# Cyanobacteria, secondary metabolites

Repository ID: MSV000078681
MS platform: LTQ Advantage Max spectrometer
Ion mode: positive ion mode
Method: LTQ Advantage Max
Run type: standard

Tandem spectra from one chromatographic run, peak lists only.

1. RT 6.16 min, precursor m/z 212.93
High (above 50% of base peak): m/z 195.049
Mid (15-50%): m/z 95.037 / 171.108 / 184.999
Low (below 15%): m/z 81.013 / 82.985 / 96.882 / 99.080 / 108.953 / 111.008 / 113.151 / 131.172 / 135.041 / 169.017

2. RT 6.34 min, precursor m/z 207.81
High (above 50% of base peak): m/z 105.044 / 148.106 / 189.114 / 190.223
Mid (15-50%): m/z 151.978 / 162.151 / 180.158 / 184.835
Low (below 15%): m/z 70.051 / 106.905 / 116.029 / 128.148 / 144.952 / 166.170

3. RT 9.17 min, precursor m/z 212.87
High (above 50% of base peak): m/z 177.159 / 195.033
Mid (15-50%): m/z 95.031 / 135.010 / 147.015 / 167.040 / 185.212 / 190.227
Low (below 15%): m/z 109.041 / 119.100 / 123.031 / 140.930 / 157.123 / 168.967

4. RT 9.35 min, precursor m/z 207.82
High (above 50% of base peak): m/z 148.117 / 151.899 / 184.889
Mid (15-50%): m/z 150.948 / 190.039
Low (below 15%): m/z 96.924 / 112.013 / 134.029 / 140.025 / 163.008 / 166.827 / 179.198 / 179.978 / 180.809

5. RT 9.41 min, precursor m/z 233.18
High (above 50% of base peak): m/z 217.102
Mid (15-50%): m/z 159.053
Low (below 15%): m/z 80.888 / 108.966 / 119.153 / 130.991 / 134.836 / 136.841 / 162.155 / 163.001 / 173.200 / 185.789 / 187.195 / 191.076

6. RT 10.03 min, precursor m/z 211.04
High (above 50% of base peak): m/z 149.082
Mid (15-50%): m/z 165.185
Low (below 15%): m/z 68.942 / 84.925 / 94.966 / 104.883 / 109.097 / 137.048 / 140.944 / 151.139 / 154.903 / 169.099 / 193.077 / 200.792

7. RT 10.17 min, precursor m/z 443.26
High (above 50% of base peak): m/z 337.058
Mid (15-50%): m/z 311.122 / 355.055
Low (below 15%): m/z 312.125 / 338.117 / 356.163

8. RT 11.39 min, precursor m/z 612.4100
High (above 50% of base peak): m/z 372.188 / 580.446
Mid (15-50%): m/z 187.077

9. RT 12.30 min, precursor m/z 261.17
High (above 50% of base peak): m/z 205.023 / 224.875 / 229.189 / 233.918 / 243.073
Mid (15-50%): m/z 85.110 / 112.966 / 189.087 / 200.885 / 215.117 / 233.194
Low (below 15%): m/z 161.175 / 181.029 / 223.207

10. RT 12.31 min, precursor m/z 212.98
High (above 50% of base peak): m/z 195.095
Mid (15-50%): m/z 177.152
Low (below 15%): m/z 95.010 / 97.135 / 113.931 / 135.043 / 153.076 / 167.001 / 168.987 / 183.993 / 185.081 / 189.811 / 191.864 / 195.857

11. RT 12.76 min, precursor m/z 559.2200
High (above 50% of base peak): m/z 188.005 / 204.942
Mid (15-50%): m/z 374.016
Low (below 15%): m/z 173.090 / 186.022 / 356.344 / 541.252

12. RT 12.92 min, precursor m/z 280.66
High (above 50% of base peak): m/z 186.105 / 187.999 / 204.992
Mid (15-50%): m/z 187.084 / 229.190 / 248.741
Low (below 15%): m/z 154.121 / 170.140 / 189.024 / 190.002 / 205.951 / 263.790 / 265.208 / 265.838

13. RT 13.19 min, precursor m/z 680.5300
High (above 50% of base peak): m/z 420.357 / 648.389
Mid (15-50%): m/z 396.195 / 480.242 / 549.321 / 550.352 / 558.468 / 574.327 / 595.562 / 606.357 / 607.385 / 622.426 / 649.507
Low (below 15%): m/z 418.397

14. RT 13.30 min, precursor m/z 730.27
High (above 50% of base peak): m/z 654.347 / 698.313
Mid (15-50%): m/z 559.146 / 626.361 / 686.266
Low (below 15%): m/z 541.411 / 555.383 / 625.719 / 658.385 / 697.679

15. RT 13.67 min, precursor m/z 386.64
High (above 50% of base peak): m/z 188.049 / 204.952 / 370.433
Mid (15-50%): m/z 170.126 / 354.343
Low (below 15%): m/z 114.077 / 138.021 / 156.068 / 189.075 / 199.024 / 205.997 / 226.959 / 273.193 / 374.101

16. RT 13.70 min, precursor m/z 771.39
High (above 50% of base peak): m/z 545.272 / 739.544
Mid (15-50%): m/z 374.128
Low (below 15%): m/z 356.260 / 360.153 / 513.012 / 527.279 / 531.160 / 544.632 / 559.244 / 644.295 / 738.794 / 752.929 / 753.618

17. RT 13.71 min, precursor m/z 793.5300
High (above 50% of base peak): m/z 721.436
Mid (15-50%): m/z 533.465 / 534.670 / 535.442 / 536.435 / 567.373 / 662.430 / 666.427 / 671.477 / 676.428 / 687.427 / 722.532 / 761.451
Low (below 15%): m/z 762.556

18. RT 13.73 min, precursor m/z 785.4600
High (above 50% of base peak): m/z 545.162 / 753.536 / 767.537
Mid (15-50%): m/z 527.230 / 752.631
Low (below 15%): m/z 356.313 / 374.158 / 496.217 / 559.327 / 766.851

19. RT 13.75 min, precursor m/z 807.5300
High (above 50% of base peak): m/z 676.456 / 735.541 / 736.545
Mid (15-50%): m/z 392.322 / 547.405 / 567.326 / 677.518 / 734.815
Low (below 15%): m/z 438.330 / 535.343 / 549.435 / 694.493 / 701.503 / 775.537

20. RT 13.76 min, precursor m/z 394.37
High (above 50% of base peak): m/z 170.015 / 188.017 / 377.699
Mid (15-50%): m/z 114.039 / 138.014 / 171.156 / 189.017 / 205.036 / 206.027 / 240.997 / 362.384 / 378.391 / 384.663
Low (below 15%): m/z 368.712

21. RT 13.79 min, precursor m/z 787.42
High (above 50% of base peak): m/z 546.146 / 754.481
Mid (15-50%): m/z 545.198 / 547.196 / 755.534 / 768.454
Low (below 15%): m/z 374.060 / 375.076 / 527.248 / 528.280 / 559.194 / 560.150 / 753.746 / 769.515

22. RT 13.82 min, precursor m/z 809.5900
High (above 50% of base peak): m/z 677.434 / 736.492 / 737.433
Mid (15-50%): m/z 678.446 / 735.699 / 738.589
Low (below 15%): m/z 536.375 / 548.495 / 568.404 / 676.423 / 695.490 / 750.416 / 751.419 / 776.502

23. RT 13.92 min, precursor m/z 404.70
High (above 50% of base peak): m/z 348.878
Mid (15-50%): m/z 353.745 / 396.459
Low (below 15%): m/z 114.888 / 205.149 / 226.964 / 240.978 / 302.267 / 313.143 / 344.721 / 361.986 / 376.091 / 381.970 / 389.326

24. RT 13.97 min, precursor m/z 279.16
High (above 50% of base peak): m/z 218.970
Mid (15-50%): m/z 201.049 / 204.846
Low (below 15%): m/z 149.042 / 202.111 / 220.065

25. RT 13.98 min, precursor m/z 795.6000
High (above 50% of base peak): m/z 550.360 / 551.379 / 583.344
Mid (15-50%): m/z 533.470 / 534.434 / 535.401 / 549.332 / 582.416 / 673.516 / 682.549 / 689.422 / 692.438 / 762.415 / 763.505

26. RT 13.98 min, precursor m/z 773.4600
High (above 50% of base peak): m/z 560.221 / 740.411 / 741.494
Mid (15-50%): m/z 559.331 / 561.199
Low (below 15%): m/z 360.160 / 374.209 / 375.109 / 376.146 / 533.198 / 545.179 / 546.154 / 547.252 / 645.376

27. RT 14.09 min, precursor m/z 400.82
High (above 50% of base peak): m/z 188.021 / 375.138 / 384.231
Mid (15-50%): m/z 205.097 / 375.756 / 384.916 / 391.357
Low (below 15%): m/z 113.981 / 169.917 / 189.098 / 206.019 / 241.053 / 368.230 / 377.333

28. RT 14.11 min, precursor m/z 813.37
High (above 50% of base peak): m/z 767.417
Mid (15-50%): m/z 555.188 / 573.275 / 781.511
Low (below 15%): m/z 374.051 / 496.351 / 527.215 / 706.358 / 707.492 / 795.481

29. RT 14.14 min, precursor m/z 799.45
High (above 50% of base peak): m/z 559.148 / 767.421
Low (below 15%): m/z 356.196 / 374.086

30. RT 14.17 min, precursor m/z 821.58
High (above 50% of base peak): m/z 690.480 / 749.368
Mid (15-50%): m/z 691.453 / 750.476
Low (below 15%): m/z 549.350 / 550.410 / 561.517 / 562.504 / 581.389 / 699.545 / 706.387 / 708.484 / 715.476 / 789.519

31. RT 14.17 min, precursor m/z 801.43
High (above 50% of base peak): m/z 560.263 / 768.440
Mid (15-50%): m/z 559.396 / 769.464
Low (below 15%): m/z 374.146 / 375.117 / 561.275

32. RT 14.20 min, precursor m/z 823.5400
High (above 50% of base peak): m/z 691.483 / 750.514
Mid (15-50%): m/z 690.635 / 692.478 / 749.599 / 751.479
Low (below 15%): m/z 550.436 / 561.505 / 562.513 / 582.392 / 707.493 / 709.470 / 752.581 / 790.652

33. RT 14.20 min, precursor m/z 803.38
High (above 50% of base peak): m/z 562.249 / 770.505
Mid (15-50%): m/z 560.493 / 561.396 / 769.826 / 771.584
Low (below 15%): m/z 374.060 / 375.048 / 376.051 / 377.045 / 559.462 / 563.288 / 768.381

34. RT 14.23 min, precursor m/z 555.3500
High (above 50% of base peak): m/z 496.229
Mid (15-50%): m/z 188.109
Low (below 15%): m/z 204.974 / 260.252 / 292.240 / 464.332 / 486.716 / 497.211 / 523.065 / 523.670 / 537.271

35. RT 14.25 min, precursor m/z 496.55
High (above 50% of base peak): m/z 292.169 / 464.268
Mid (15-50%): m/z 260.130 / 465.239
Low (below 15%): m/z 173.967 / 176.171 / 204.857 / 208.142 / 209.191 / 259.237 / 261.162 / 293.297 / 446.330 / 447.357

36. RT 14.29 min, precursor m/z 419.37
High (above 50% of base peak): m/z 362.887 / 382.981 / 390.754 / 396.844
Mid (15-50%): m/z 361.822 / 383.766
Low (below 15%): m/z 283.743 / 298.847 / 313.293 / 326.079 / 353.845 / 359.377 / 373.848 / 388.395

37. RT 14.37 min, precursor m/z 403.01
High (above 50% of base peak): m/z 386.355
Mid (15-50%): m/z 170.131 / 191.183 / 206.995
Low (below 15%): m/z 139.991 / 171.144 / 172.173 / 188.165 / 208.046 / 240.948 / 241.954 / 307.735 / 387.384 / 393.280

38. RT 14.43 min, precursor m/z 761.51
High (above 50% of base peak): m/z 653.229 / 671.408 / 689.267 / 707.362 / 725.192 / 743.381
Mid (15-50%): m/z 635.198
Low (below 15%): m/z 502.329 / 549.274 / 581.390 / 616.963 / 670.685 / 728.286 / 742.611

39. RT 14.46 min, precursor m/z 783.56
High (above 50% of base peak): m/z 765.588
Mid (15-50%): m/z 671.524 / 739.607 / 766.681
Low (below 15%): m/z 653.498 / 672.635 / 721.634 / 740.676 / 747.641 / 751.303

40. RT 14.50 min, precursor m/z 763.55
High (above 50% of base peak): m/z 690.377 / 708.228 / 726.257 / 744.320
Mid (15-50%): m/z 654.154 / 672.143 / 727.385 / 736.480
Low (below 15%): m/z 549.436 / 618.452 / 636.394 / 691.625 / 709.385 / 745.435

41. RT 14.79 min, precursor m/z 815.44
High (above 50% of base peak): m/z 559.234 / 782.412 / 783.378
Mid (15-50%): m/z 560.236 / 658.307 / 754.280 / 755.271
Low (below 15%): m/z 370.113 / 371.200 / 374.016 / 458.137 / 496.340 / 723.485 / 784.252

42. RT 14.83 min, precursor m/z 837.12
High (above 50% of base peak): m/z 748.538
Mid (15-50%): m/z 480.316 / 747.935 / 764.472 / 776.771 / 804.493 / 805.379
Low (below 15%): m/z 410.141 / 411.299 / 550.343 / 705.456 / 762.472 / 765.562 / 807.665

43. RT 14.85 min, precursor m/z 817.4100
High (above 50% of base peak): m/z 560.232 / 659.404 / 755.400 / 784.315
Mid (15-50%): m/z 459.171 / 559.236 / 561.189 / 658.525 / 756.306 / 785.454
Low (below 15%): m/z 458.156 / 660.339 / 723.597 / 727.154

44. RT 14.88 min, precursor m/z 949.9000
High (above 50% of base peak): m/z 690.277 / 813.426 / 835.143
Mid (15-50%): m/z 691.500 / 836.318
Low (below 15%): m/z 359.048 / 498.386 / 763.782 / 776.406 / 792.466 / 841.631 / 906.367 / 914.538 / 931.572

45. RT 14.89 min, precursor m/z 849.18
High (above 50% of base peak): m/z 807.664 / 831.247
Mid (15-50%): m/z 817.399
Low (below 15%): m/z 240.898 / 406.299 / 424.327 / 581.350 / 609.100 / 789.306 / 803.557 / 805.776 / 813.507 / 816.476 / 832.629

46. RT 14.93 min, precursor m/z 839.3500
High (above 50% of base peak): m/z 749.537 / 777.964
Mid (15-50%): m/z 750.515
Low (below 15%): m/z 480.276 / 481.271 / 482.357 / 594.274 / 737.449 / 747.546 / 748.504 / 763.554 / 764.637 / 777.076 / 779.426

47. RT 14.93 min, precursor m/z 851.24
High (above 50% of base peak): m/z 807.533
Mid (15-50%): m/z 808.618 / 832.331
Low (below 15%): m/z 549.327 / 581.530 / 779.475 / 805.490 / 809.649 / 818.431 / 819.482 / 833.463

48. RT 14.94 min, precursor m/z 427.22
High (above 50% of base peak): m/z 382.759 / 397.887 / 418.473
Mid (15-50%): m/z 396.933
Low (below 15%): m/z 241.089 / 291.084 / 340.154 / 383.393 / 389.932 / 391.212 / 407.935 / 409.226 / 409.976 / 410.888

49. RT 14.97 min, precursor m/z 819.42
High (above 50% of base peak): m/z 562.256 / 786.301
Mid (15-50%): m/z 560.446 / 561.296 / 660.317 / 661.342 / 757.368 / 758.483 / 787.397
Low (below 15%): m/z 460.232 / 461.195 / 559.475 / 725.309 / 729.102

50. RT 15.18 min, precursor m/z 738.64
High (above 50% of base peak): m/z 706.429
Mid (15-50%): m/z 549.362 / 707.432
Low (below 15%): m/z 478.327 / 479.416 / 528.165 / 550.355 / 581.398 / 582.375 / 616.527 / 632.390 / 653.456 / 654.427

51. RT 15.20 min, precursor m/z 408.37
High (above 50% of base peak): m/z 158.065 / 376.411 / 392.392
Mid (15-50%): m/z 170.053 / 188.014 / 204.985
Low (below 15%): m/z 138.060 / 221.836 / 257.128 / 280.281 / 348.048 / 361.906 / 377.793 / 399.373

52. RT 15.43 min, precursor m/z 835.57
High (above 50% of base peak): m/z 817.514
Mid (15-50%): m/z 549.385 / 577.391 / 581.418 / 818.547
Low (below 15%): m/z 550.337 / 575.398 / 582.384 / 680.436 / 681.552 / 729.361 / 785.563 / 789.308 / 803.572

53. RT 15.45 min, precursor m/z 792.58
High (above 50% of base peak): m/z 581.414 / 680.440 / 750.394
Mid (15-50%): m/z 549.347 / 582.433 / 681.527 / 751.548 / 760.359 / 764.444 / 774.423
Low (below 15%): m/z 550.395 / 708.448 / 720.483 / 775.518

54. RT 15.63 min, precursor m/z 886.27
High (above 50% of base peak): m/z 849.513
Mid (15-50%): m/z 798.538 / 850.591 / 853.262 / 854.433 / 855.540
Low (below 15%): m/z 645.196 / 799.778 / 817.358 / 825.697 / 839.402 / 851.578 / 867.483 / 868.455

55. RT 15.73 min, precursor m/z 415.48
High (above 50% of base peak): m/z 399.251
Low (below 15%): m/z 157.980 / 188.093 / 205.111 / 271.024 / 280.149 / 329.676 / 374.179

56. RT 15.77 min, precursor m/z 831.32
High (above 50% of base peak): m/z 560.192
Mid (15-50%): m/z 559.222 / 798.335
Low (below 15%): m/z 374.064 / 375.094 / 561.186 / 799.356

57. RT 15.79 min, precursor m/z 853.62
High (above 50% of base peak): m/z 820.462
Mid (15-50%): m/z 550.367 / 582.378 / 821.531
Low (below 15%): m/z 549.391 / 551.393 / 581.366 / 583.378 / 592.502 / 681.445 / 709.596 / 730.470 / 746.449 / 822.501

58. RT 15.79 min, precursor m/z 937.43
High (above 50% of base peak): m/z 690.451
Mid (15-50%): m/z 691.542 / 880.497
Low (below 15%): m/z 881.547

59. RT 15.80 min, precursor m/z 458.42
High (above 50% of base peak): m/z 300.055 / 383.163
Mid (15-50%): m/z 404.445 / 405.271
Low (below 15%): m/z 360.350 / 366.118 / 384.109 / 385.301 / 386.452 / 412.209 / 413.784 / 430.421 / 431.664 / 440.415

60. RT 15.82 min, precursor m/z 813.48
High (above 50% of base peak): m/z 559.177 / 781.357
Mid (15-50%): m/z 795.322
Low (below 15%): m/z 374.110 / 658.463

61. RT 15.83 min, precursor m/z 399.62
High (above 50% of base peak): m/z 187.996 / 205.025 / 239.068 / 383.203
Mid (15-50%): m/z 170.104 / 360.749 / 368.134 / 374.027 / 384.040
Low (below 15%): m/z 114.009 / 189.139 / 206.094 / 280.154 / 367.174

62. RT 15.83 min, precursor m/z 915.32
High (above 50% of base peak): m/z 765.400 / 809.338
Low (below 15%): m/z 559.184 / 777.469 / 808.716 / 836.388 / 858.089 / 868.177 / 883.309

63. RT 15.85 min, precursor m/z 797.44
High (above 50% of base peak): m/z 559.161 / 765.366
Mid (15-50%): m/z 720.489
Low (below 15%): m/z 355.913 / 374.110 / 496.373 / 549.543 / 558.547 / 581.554 / 656.358 / 682.517 / 778.976

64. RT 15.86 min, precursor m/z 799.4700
High (above 50% of base peak): m/z 559.130 / 766.447 / 767.467
Mid (15-50%): m/z 560.199
Low (below 15%): m/z 373.984 / 375.078 / 561.284 / 581.338 / 668.305 / 700.369 / 721.501 / 722.380

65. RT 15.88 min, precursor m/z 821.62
High (above 50% of base peak): m/z 689.507 / 690.466 / 749.487
Mid (15-50%): m/z 549.372 / 550.360 / 581.346 / 582.392 / 688.813 / 691.444 / 747.644 / 748.615 / 750.449 / 775.555 / 789.481

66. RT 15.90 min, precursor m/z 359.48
High (above 50% of base peak): m/z 341.346
Mid (15-50%): m/z 185.154 / 342.909 / 343.810
Low (below 15%): m/z 191.905 / 220.853 / 281.110 / 285.214 / 289.263 / 327.321 / 329.332 / 330.697 / 335.829 / 342.079

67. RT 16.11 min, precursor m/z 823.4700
High (above 50% of base peak): m/z 735.424
Mid (15-50%): m/z 736.493 / 749.461 / 750.482
Low (below 15%): m/z 480.269 / 691.510 / 692.451 / 706.470 / 737.567 / 748.840 / 751.426

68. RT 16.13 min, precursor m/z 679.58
High (above 50% of base peak): m/z 549.330 / 581.350
Mid (15-50%): m/z 550.385 / 582.413
Low (below 15%): m/z 303.141 / 419.352 / 466.326 / 492.162 / 557.408 / 573.384 / 594.413 / 647.438 / 648.393

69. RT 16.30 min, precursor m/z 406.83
High (above 50% of base peak): m/z 390.319
Mid (15-50%): m/z 239.027 / 350.275
Low (below 15%): m/z 188.074 / 205.026 / 210.764 / 253.220 / 298.160 / 307.251 / 348.787 / 358.723 / 391.295 / 397.184 / 397.805

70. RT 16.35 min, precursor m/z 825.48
High (above 50% of base peak): m/z 792.533
Mid (15-50%): m/z 793.500
Low (below 15%): m/z 480.208 / 680.509 / 690.428 / 691.475 / 706.448 / 708.481 / 709.511 / 737.551 / 790.552 / 794.531 / 806.472 / 807.517

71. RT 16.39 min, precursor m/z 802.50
High (above 50% of base peak): m/z 658.347 / 770.391
Mid (15-50%): m/z 769.629
Low (below 15%): m/z 546.001 / 547.107 / 555.127 / 560.207 / 561.268 / 581.438 / 646.458 / 671.392 / 702.294 / 703.218 / 768.836

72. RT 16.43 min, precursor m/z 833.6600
High (above 50% of base peak): m/z 801.235
Mid (15-50%): m/z 577.062 / 593.198 / 772.466 / 802.444 / 804.616
Low (below 15%): m/z 374.055 / 392.097 / 476.076 / 737.111 / 741.432 / 744.260 / 803.943 / 820.757

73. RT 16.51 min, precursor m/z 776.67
High (above 50% of base peak): m/z 516.361 / 549.395 / 744.411
Mid (15-50%): m/z 517.497 / 550.381 / 581.396 / 654.445 / 670.454 / 671.498 / 680.566 / 691.474 / 745.525
Low (below 15%): m/z 514.519 / 582.474

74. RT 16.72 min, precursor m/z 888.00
High (above 50% of base peak): m/z 801.454 / 852.285 / 855.604
Mid (15-50%): m/z 712.908 / 765.404 / 800.521 / 830.524 / 845.728 / 849.594 / 854.630
Low (below 15%): m/z 664.585 / 767.557 / 782.948 / 850.890

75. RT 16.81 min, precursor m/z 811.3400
High (above 50% of base peak): m/z 736.230 / 779.346
Mid (15-50%): m/z 668.311 / 776.594 / 792.439
Low (below 15%): m/z 528.333 / 681.675 / 683.513 / 706.500 / 724.492 / 767.551 / 774.344 / 775.358 / 793.460

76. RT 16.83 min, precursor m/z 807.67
High (above 50% of base peak): m/z 680.495
Mid (15-50%): m/z 581.358 / 681.457
Low (below 15%): m/z 480.238 / 549.325 / 550.400 / 565.360 / 582.443 / 597.415 / 633.468 / 706.421 / 707.396 / 775.369

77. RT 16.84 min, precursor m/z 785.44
High (above 50% of base peak): m/z 559.257 / 753.493
Mid (15-50%): m/z 752.841
Low (below 15%): m/z 374.220 / 558.613 / 652.489 / 684.240

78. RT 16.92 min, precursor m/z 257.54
High (above 50% of base peak): m/z 87.950
Mid (15-50%): m/z 89.018 / 102.024
Low (below 15%): m/z 84.902 / 86.056 / 90.014 / 102.987 / 239.247 / 240.131

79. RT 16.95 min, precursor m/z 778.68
High (above 50% of base peak): m/z 535.318 / 567.345
Mid (15-50%): m/z 536.442 / 549.337 / 568.370 / 581.348
Low (below 15%): m/z 518.433 / 550.360 / 551.414 / 582.340 / 666.381 / 672.390 / 691.533 / 746.476

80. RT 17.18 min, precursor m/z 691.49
High (above 50% of base peak): m/z 659.193
Mid (15-50%): m/z 660.209
Low (below 15%): m/z 318.161 / 496.243 / 605.298 / 627.262 / 628.345

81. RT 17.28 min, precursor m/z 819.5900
High (above 50% of base peak): m/z 706.471
Mid (15-50%): m/z 707.454 / 747.474
Low (below 15%): m/z 501.486 / 549.370 / 550.359 / 559.502 / 581.423 / 690.407 / 697.501 / 713.443 / 734.559 / 748.491 / 787.420

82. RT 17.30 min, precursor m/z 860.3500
High (above 50% of base peak): m/z 822.464 / 823.442
Mid (15-50%): m/z 824.510 / 827.407 / 828.465
Low (below 15%): m/z 790.589 / 791.492

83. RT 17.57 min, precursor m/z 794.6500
High (above 50% of base peak): m/z 550.388 / 551.375 / 582.384 / 583.344
Mid (15-50%): m/z 549.379 / 581.495 / 584.469
Low (below 15%): m/z 492.235 / 493.259 / 494.252 / 552.368 / 681.514 / 682.494 / 762.511

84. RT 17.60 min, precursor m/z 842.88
High (above 50% of base peak): m/z 806.377
Mid (15-50%): m/z 807.536 / 810.197
Low (below 15%): m/z 583.383 / 595.341 / 596.645 / 631.105 / 633.665 / 638.427 / 766.383 / 775.464 / 785.102 / 799.340 / 811.477

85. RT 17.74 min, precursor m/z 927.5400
High (above 50% of base peak): m/z 812.475
Mid (15-50%): m/z 813.465 / 835.491 / 895.339
Low (below 15%): m/z 709.930 / 761.724 / 786.119 / 798.863 / 800.918 / 804.140 / 810.461 / 814.585 / 907.294 / 908.212

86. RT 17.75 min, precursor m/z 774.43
High (above 50% of base peak): m/z 741.453 / 742.384
Mid (15-50%): m/z 740.809
Low (below 15%): m/z 544.509 / 561.319 / 562.277 / 739.335

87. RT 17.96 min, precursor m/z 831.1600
High (above 50% of base peak): m/z 690.402 / 792.444
Mid (15-50%): m/z 480.292 / 633.501 / 685.280
Low (below 15%): m/z 375.140 / 458.269 / 550.425 / 649.239 / 691.500 / 739.633 / 787.446 / 793.482 / 794.423

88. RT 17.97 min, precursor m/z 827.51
High (above 50% of base peak): m/z 790.495
Mid (15-50%): m/z 791.519 / 792.475
Low (below 15%): m/z 549.319 / 581.445 / 582.356

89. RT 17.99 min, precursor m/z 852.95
High (above 50% of base peak): m/z 480.213 / 707.208
Mid (15-50%): m/z 633.431 / 649.447 / 664.063 / 792.555
Low (below 15%): m/z 450.354 / 487.701 / 550.453 / 593.522 / 663.242 / 765.437 / 794.530 / 820.624

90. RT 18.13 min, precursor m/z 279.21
High (above 50% of base peak): m/z 204.945
Mid (15-50%): m/z 149.003
Low (below 15%): m/z 223.027

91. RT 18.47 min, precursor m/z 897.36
High (above 50% of base peak): m/z 861.326
Mid (15-50%): m/z 690.422 / 862.342
Low (below 15%): m/z 691.537 / 804.621 / 805.487 / 817.481 / 818.499
